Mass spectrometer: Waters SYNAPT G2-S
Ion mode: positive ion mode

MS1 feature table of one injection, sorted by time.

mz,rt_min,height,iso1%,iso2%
268.155,2.20,6.6e2,-,-
463.097,2.20,6.2e2,-,-
326.196,2.20,5.8e2,-,-
131.086,2.20,5.4e2,-,-
133.076,2.20,5.2e2,-,-
188.127,2.20,5.1e2,-,-
217.123,2.20,5.0e2,-,-
255.102,2.20,4.8e2,-,-
302.215,2.20,4.8e2,-,-
222.112,2.20,4.7e2,-,-
147.118,2.20,4.6e2,-,-
125.107,2.22,1.7e3,-,-
215.102,2.22,1.3e3,-,-
212.092,2.22,1.2e3,-,-
289.124,2.22,9.7e2,-,-
246.023,2.22,9.6e2,-,-
298.202,2.22,9.0e2,-,-
242.139,2.22,8.9e2,-,-
209.129,2.22,7.7e2,-,-
206.118,2.22,7.5e2,-,-
219.113,2.22,7.1e2,-,-
229.098,2.22,6.9e2,-,-
203.111,2.22,6.9e2,-,-
202.098,2.22,6.7e2,-,-
164.071,2.22,6.6e2,-,-
142.098,2.22,6.5e2,-,-
134.027,2.22,5.6e2,-,-
152.037,2.22,5.4e2,-,-
285.111,2.22,5.1e2,-,-
283.111,2.22,5.0e2,-,-
226.069,2.22,4.8e2,-,-
156.066,2.22,4.8e2,-,-
128.028,2.22,4.7e2,-,-
310.177,2.22,4.5e2,-,-
185.092,2.22,4.4e2,-,-
437.163,2.24,1.7e3,-,-
283.128,2.24,1.6e3,-,-
133.065,2.24,1.4e3,-,-
215.104,2.24,1.3e3,-,-
378.148,2.24,1.3e3,-,-
298.114,2.24,1.2e3,-,-
120.044,2.24,1.2e3,-,-
151.086,2.24,1.2e3,-,-
272.095,2.24,1.1e3,-,-
309.110,2.24,1.1e3,-,-
194.081,2.24,1.0e3,-,-
175.149,2.24,9.1e2,-,-
133.101,2.24,7.5e2,-,-
116.049,2.24,7.5e2,-,-
279.094,2.24,7.3e2,-,-
165.055,2.24,7.0e2,-,-
225.124,2.24,6.7e2,-,-
235.133,2.24,6.4e2,-,-
120.081,2.24,6.3e2,-,-
541.094,2.24,6.1e2,-,-
217.098,2.24,5.5e2,-,-
176.107,2.24,5.4e2,-,-
328.211,2.24,5.0e2,-,-
275.139,2.24,4.9e2,-,-
176.118,2.24,4.6e2,-,-
123.044,2.25,1.8e3,-,-
308.104,2.25,1.8e3,-,-
208.071,2.25,1.6e3,-,-
419.133,2.25,1.6e3,-,-
174.091,2.25,1.2e3,-,-
107.049,2.25,1.1e3,-,-
197.092,2.25,1.0e3,-,-
435.127,2.25,8.1e2,-,-
184.097,2.25,7.8e2,-,-
251.114,2.25,7.7e2,-,-
230.079,2.25,6.9e2,-,-
250.144,2.25,6.9e2,-,-
187.108,2.25,6.3e2,-,-
281.052,2.25,6.2e2,-,-
339.122,2.25,6.1e2,-,-
260.081,2.25,6.0e2,-,-
136.039,2.25,5.8e2,-,-
210.112,2.25,5.7e2,-,-
143.118,2.25,4.6e2,-,-
108.044,2.25,4.6e2,-,-
836.245,2.25,4.5e2,-,-
119.085,2.25,4.4e2,-,-
187.180,2.27,1.3e3,-,-
246.133,2.27,1.1e3,-,-
267.101,2.27,9.9e2,-,-
110.035,2.27,8.4e2,-,-
100.076,2.27,8.2e2,-,-
105.070,2.27,7.7e2,-,-
326.037,2.27,7.5e2,-,-
457.112,2.27,7.3e2,-,-
116.107,2.27,6.1e2,-,-
230.103,2.27,5.5e2,-,-
365.101,2.27,5.4e2,-,-
459.097,2.27,5.2e2,-,-
248.020,2.27,5.1e2,-,-
195.076,2.27,4.5e2,-,-
257.095,2.29,2.4e3,-,-
122.024,2.29,1.7e3,-,-
232.154,2.29,1.6e3,-,-
233.092,2.29,1.4e3,-,-
258.097,2.29,9.5e2,-,-
191.082,2.29,9.0e2,-,-
248.129,2.29,6.1e2,-,-
275.052,2.29,5.5e2,-,-
335.100,2.29,5.3e2,-,-
163.059,2.29,4.4e2,-,-
152.057,2.31,2.0e3,-,-
835.237,2.31,1.3e3,50,-
355.052,2.31,8.0e2,-,-
239.105,2.31,8.0e2,-,-
281.148,2.31,7.1e2,-,-
243.086,2.31,6.7e2,-,-
193.097,2.31,5.9e2,-,-
133.051,2.31,4.7e2,-,-
761.223,2.32,1.2e3,-,-
181.033,2.32,1.1e3,-,-
216.123,2.32,1.1e3,-,-
355.040,2.32,7.3e2,-,-
376.056,2.32,6.2e2,-,-
135.030,2.32,6.0e2,-,-
198.112,2.32,6.0e2,-,-
551.630,2.32,5.4e2,-,-
219.065,2.32,4.8e2,-,-
420.137,2.32,4.7e2,-,-
251.102,2.32,4.6e2,-,-
200.092,2.34,1.4e3,-,-
113.023,2.34,1.4e3,-,-
201.130,2.34,1.2e3,-,-
178.087,2.34,7.6e2,-,-
181.086,2.34,7.6e2,-,-
142.123,2.34,6.4e2,-,-
229.118,2.34,6.4e2,-,-
159.019,2.34,5.2e2,-,-
248.093,2.34,4.8e2,-,-
497.121,2.34,4.4e2,-,-
218.139,2.36,1.6e3,-,-
141.066,2.36,7.9e2,-,-
138.091,2.36,7.6e2,-,-
174.055,2.36,6.7e2,-,-
221.080,2.36,6.1e2,-,-
537.165,2.36,5.9e2,-,-
513.092,2.36,4.5e2,-,-
198.043,2.37,1.8e3,-,-
273.075,2.37,1.4e3,-,-
204.068,2.37,1.1e3,-,-
136.076,2.37,8.8e2,-,-
186.058,2.37,8.6e2,-,-
140.053,2.37,5.5e2,-,-
206.081,2.39,1.7e3,-,-
394.149,2.39,1.0e3,-,-
154.086,2.39,9.7e2,-,-
253.154,2.39,8.0e2,-,-
257.046,2.39,6.7e2,-,-
197.007,2.39,6.3e2,-,-
196.998,2.39,6.2e2,-,-
241.053,2.39,6.0e2,-,-
324.156,2.39,4.7e2,-,-
218.118,2.41,9.4e2,-,-
237.149,2.41,8.6e2,-,-
364.125,2.41,6.3e2,-,-
424.195,2.41,5.9e2,-,-
137.071,2.41,5.7e2,-,-
259.108,2.41,4.5e2,-,-
339.077,2.43,6.0e2,-,-
260.101,2.43,5.9e2,-,-
231.113,2.43,5.3e2,-,-
209.103,2.45,1.1e3,-,-
219.116,2.45,8.5e2,-,-
223.108,2.45,6.0e2,-,-
612.181,2.47,1.3e3,44,-
137.059,2.47,8.8e2,-,-
244.103,2.47,7.8e2,-,-
368.169,2.47,7.4e2,-,-
729.228,2.47,6.3e2,-,-
160.043,2.47,5.9e2,-,-
283.074,2.47,5.9e2,-,-
168.066,2.47,4.8e2,-,-
294.180,2.47,4.5e2,-,-
221.129,2.47,4.4e2,-,-
364.023,2.47,4.4e2,-,-
799.736,2.49,1.7e3,64,-
720.715,2.49,1.2e3,81,-
111.092,2.49,1.1e3,-,-
190.107,2.49,8.9e2,-,-
300.144,2.49,8.4e2,-,-
168.033,2.49,7.0e2,-,-
791.726,2.49,6.8e2,81,-
127.061,2.49,6.5e2,-,-
146.081,2.49,5.9e2,-,-
688.200,2.49,5.4e2,-,-
324.155,2.49,5.0e2,-,-
225.109,2.49,4.8e2,-,-
210.148,2.49,4.7e2,-,-
272.093,2.49,4.4e2,-,-
791.224,2.51,1.8e3,31,-
282.133,2.51,1.6e3,-,-
186.112,2.51,1.5e3,-,-
712.203,2.51,9.8e2,60,-
178.025,2.51,9.4e2,-,-
133.032,2.51,7.5e2,-,-
231.140,2.51,6.7e2,-,-
132.083,2.51,5.6e2,-,-
246.170,2.51,5.4e2,-,-
270.154,2.51,5.2e2,-,-
152.071,2.52,2.3e3,-,-
178.089,2.52,1.3e3,-,-
267.135,2.52,6.0e2,-,-
197.129,2.52,5.9e2,-,-
152.035,2.52,5.9e2,-,-
135.117,2.52,5.0e2,-,-
249.124,2.52,4.6e2,-,-
239.139,2.54,1.5e3,-,-
761.217,2.54,1.2e3,-,-
257.030,2.54,1.2e3,-,-
186.075,2.54,1.1e3,-,-
550.627,2.54,7.4e2,-,-
318.097,2.54,6.9e2,-,-
641.694,2.54,6.8e2,-,-
634.182,2.54,5.9e2,-,-
229.127,2.54,5.2e2,-,-
493.279,2.54,4.6e2,-,-
125.071,2.56,1.7e3,-,-
154.097,2.56,1.2e3,-,-
350.123,2.56,1.2e3,-,-
230.139,2.56,1.1e3,-,-
140.107,2.56,9.4e2,-,-
267.079,2.56,5.0e2,-,-
134.096,2.57,1.5e3,-,-
314.091,2.57,1.1e3,-,-
299.159,2.57,7.4e2,-,-
162.091,2.57,6.9e2,-,-
275.075,2.57,5.3e2,-,-
274.107,2.57,5.0e2,-,-
762.220,2.59,7.1e2,-,-
116.107,2.59,7.1e2,-,-
190.143,2.59,6.8e2,-,-
302.195,2.59,5.9e2,-,-
449.107,2.59,5.3e2,-,-
144.138,2.59,5.1e2,-,-
341.017,2.59,4.5e2,-,-
687.199,2.63,1.1e3,-,-
355.070,2.63,6.9e2,-,-
128.071,2.64,7.9e2,-,-
171.084,2.64,6.3e2,-,-
172.096,2.66,1.1e3,-,-
179.070,2.66,7.8e2,-,-
156.066,2.66,5.4e2,-,-
217.122,2.66,4.7e2,-,-
168.079,2.66,4.5e2,-,-
192.102,2.68,2.1e3,-,-
251.138,2.68,1.7e3,24,-
234.149,2.68,1.2e3,-,-
244.154,2.68,7.7e2,-,-
836.237,2.68,5.6e2,61,-
132.081,2.68,4.4e2,-,-
255.133,2.69,1.1e3,29,-
146.097,2.69,6.8e2,-,-
149.096,2.69,6.6e2,-,-
233.128,2.69,6.2e2,-,-
240.102,2.69,5.9e2,-,-
127.086,2.69,5.9e2,-,-
309.146,2.69,5.7e2,-,-
261.123,2.69,5.2e2,-,-
173.042,2.69,5.0e2,-,-
808.251,2.72,1.8e3,30,-
191.118,2.72,1.2e3,-,-
191.106,2.72,6.3e2,-,-
729.229,2.74,1.7e3,49,-
116.046,2.74,1.4e3,-,-
148.112,2.74,1.2e3,-,-
808.751,2.74,8.2e2,67,-
209.117,2.74,6.9e2,-,-
227.128,2.74,5.2e2,-,-
835.246,2.76,9.3e2,-,-
183.068,2.76,5.4e2,-,-
364.024,2.76,4.4e2,-,-
126.022,2.77,1.9e3,-,-
175.072,2.79,7.3e2,-,-
359.123,2.79,7.2e2,-,-
178.052,2.79,6.4e2,-,-
252.159,2.81,2.3e3,-,-
170.092,2.81,2.0e3,-,-
126.055,2.81,1.7e3,-,-
177.054,2.81,1.3e3,-,-
219.112,2.81,1.2e3,-,-
206.044,2.81,6.8e2,-,-
145.028,2.81,5.7e2,-,-
109.065,2.83,1.2e3,-,-
177.127,2.83,8.7e2,-,-
184.096,2.83,8.1e2,-,-
158.096,2.83,4.8e2,-,-
243.087,2.84,5.4e2,-,-
762.210,2.86,5.3e2,-,-
161.136,2.88,7.5e2,-,-
821.077,2.88,4.5e2,-,-
181.060,2.89,1.8e3,-,-
106.029,2.89,6.7e2,-,-
186.058,2.89,5.1e2,-,-
108.045,2.89,4.7e2,-,-
135.055,2.91,2.4e3,-,-
233.092,2.91,2.1e3,-,-
122.060,2.91,6.8e2,-,-
712.065,2.93,1.0e3,-,-
226.144,2.93,8.2e2,-,-
604.063,2.95,8.3e2,-,-
498.056,2.95,6.4e2,-,-
761.211,2.96,8.2e2,-,-
555.054,2.96,8.0e2,-,-
259.093,2.96,6.4e2,-,-
603.058,2.96,5.6e2,-,-
658.065,2.96,4.6e2,-,-
150.077,2.99,1.8e3,-,-
608.056,2.99,1.0e3,-,-
473.552,2.99,9.3e2,-,-
195.113,2.99,8.9e2,-,-
821.066,2.99,8.6e2,-,-
337.050,2.99,5.9e2,-,-
341.045,2.99,5.2e2,-,-
417.554,2.99,4.7e2,-,-
739.567,2.99,4.7e2,-,-
711.068,3.01,1.0e3,-,-
447.051,3.01,9.7e2,-,-
342.044,3.01,9.5e2,-,-
395.046,3.01,7.6e2,-,-
495.061,3.01,7.4e2,-,-
146.118,3.01,7.1e2,-,-
178.092,3.01,6.9e2,-,-
177.044,3.01,6.0e2,-,-
740.567,3.01,4.4e2,-,-
551.060,3.03,9.7e2,-,-
819.072,3.03,8.4e2,-,-
716.060,3.03,7.6e2,-,-
177.043,3.03,6.6e2,-,-
389.055,3.03,6.4e2,-,-
312.547,3.03,4.6e2,-,-
497.058,3.04,2.2e3,-,-
607.058,3.04,1.7e3,-,-
445.053,3.04,1.3e3,-,-
472.554,3.04,1.2e3,-,-
471.555,3.04,8.6e2,-,-
817.071,3.04,4.9e2,-,-
713.064,3.06,1.3e3,72,87
391.053,3.06,1.3e3,-,-
554.055,3.06,1.2e3,-,-
553.057,3.06,1.1e3,-,-
450.046,3.06,1.0e3,-,-
470.556,3.06,7.0e2,-,-
179.040,3.06,6.5e2,-,-
552.058,3.08,1.6e3,-,-
393.050,3.08,1.3e3,-,-
609.055,3.08,1.0e3,48,-
603.064,3.08,9.2e2,-,-
712.069,3.08,7.3e2,-,-
474.551,3.08,5.3e2,-,-
717.065,3.08,4.8e2,-,-
419.550,3.08,4.7e2,-,-
605.061,3.09,1.8e3,-,-
606.059,3.09,1.7e3,-,-
285.047,3.09,6.6e2,-,-
287.043,3.09,5.4e2,-,-
550.061,3.09,5.1e2,-,-
556.051,3.09,4.4e2,-,-
448.049,3.11,2.4e3,16,-
503.049,3.11,1.2e3,-,-
442.058,3.11,1.1e3,-,-
339.048,3.11,6.2e2,-,-
717.056,3.11,5.3e2,-,-
336.052,3.13,1.5e3,-,-
500.053,3.13,7.1e2,-,-
686.210,3.13,7.0e2,-,-
245.113,3.20,1.3e3,-,-
178.053,3.20,9.8e2,-,-
164.037,3.20,4.9e2,-,-
182.048,3.21,1.5e3,-,-
179.070,3.21,1.1e3,-,-
239.139,3.21,8.2e2,-,-
119.049,3.21,5.5e2,-,-
164.070,3.21,4.7e2,-,-
172.097,3.23,1.5e3,-,-
255.133,3.23,8.0e2,-,-
137.059,3.23,8.0e2,-,-
316.211,3.26,1.9e3,22,-
231.112,3.26,5.7e2,-,-
486.501,3.28,1.9e3,-,-
261.093,3.28,8.4e2,-,-
125.107,3.28,5.1e2,-,-
160.133,3.28,4.8e2,-,-
299.159,3.30,1.7e3,17,-
272.090,3.30,6.8e2,-,-
150.091,3.30,6.7e2,-,-
182.081,3.30,6.7e2,-,-
253.154,3.30,5.8e2,-,-
177.163,3.31,1.6e3,22,-
362.368,3.31,1.3e3,-,-
174.148,3.31,9.4e2,-,-
423.160,3.31,8.3e2,-,-
259.073,3.31,8.0e2,-,-
126.091,3.31,7.0e2,-,-
145.028,3.31,6.0e2,-,-
269.150,3.31,5.9e2,-,-
